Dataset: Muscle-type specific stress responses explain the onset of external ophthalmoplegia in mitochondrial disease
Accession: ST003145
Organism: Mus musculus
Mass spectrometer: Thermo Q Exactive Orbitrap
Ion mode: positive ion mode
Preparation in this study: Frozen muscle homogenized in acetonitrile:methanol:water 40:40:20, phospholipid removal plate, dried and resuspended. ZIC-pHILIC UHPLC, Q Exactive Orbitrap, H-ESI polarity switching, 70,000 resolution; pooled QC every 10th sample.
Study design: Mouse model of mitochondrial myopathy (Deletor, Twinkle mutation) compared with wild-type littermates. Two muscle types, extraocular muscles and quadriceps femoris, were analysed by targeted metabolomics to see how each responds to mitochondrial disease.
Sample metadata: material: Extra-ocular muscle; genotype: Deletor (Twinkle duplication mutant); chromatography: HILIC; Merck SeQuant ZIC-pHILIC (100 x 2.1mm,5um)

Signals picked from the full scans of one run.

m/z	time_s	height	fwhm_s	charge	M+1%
117.102	437	1.5e5	47	-	-
331.002	437	1.4e5	14	-	-
193.134	437	1.0e5	10	-	-
162.076	438	1.9e6	19	-	-
84.044	438	6.1e5	14	-	-
200.238	438	3.9e5	20	-	-
490.198	438	2.1e5	19	-	-
210.170	438	1.8e5	9	-	-
343.189	438	1.5e5	10	-	-
189.087	439	1.5e6	14	1	11
106.086	439	3.2e5	27	-	-
141.113	441	1.2e5	6	-	-
268.104	442	2.0e6	7	-	-
204.151	442	1.0e6	10	-	-
136.062	442	5.9e5	8	-	-
120.081	442	3.8e5	6	-	-
149.117	442	3.8e5	94	-	-
174.112	442	2.7e5	5	-	-
163.079	442	1.7e5	10	-	-
60.056	442	1.3e5	22	-	-
165.076	443	3.3e5	13	-	-
168.123	443	2.6e5	15	-	-
209.092	444	3.8e5	17	-	-
205.142	444	2.1e5	17	-	-
204.144	445	1.2e6	12	-	-
204.355	445	3.4e5	9	-	-
213.123	445	2.5e5	15	-	-
120.102	446	1.3e6	17	-	-
204.147	446	7.6e5	16	-	-
58.064	446	5.4e5	7	-	-
160.097	446	2.0e5	17	-	-
146.980	448	4.3e5	30	-	-
204.201	449	1.8e6	22	-	-
100.112	449	6.8e5	12	-	-
260.934	449	4.3e5	22	-	-
69.045	450	9.4e5	5	-	-
204.356	450	4.4e5	12	-	-
59.072	450	3.3e5	23	-	-
139.018	450	2.8e5	20	-	-
82.053	451	1.9e6	34	-	-
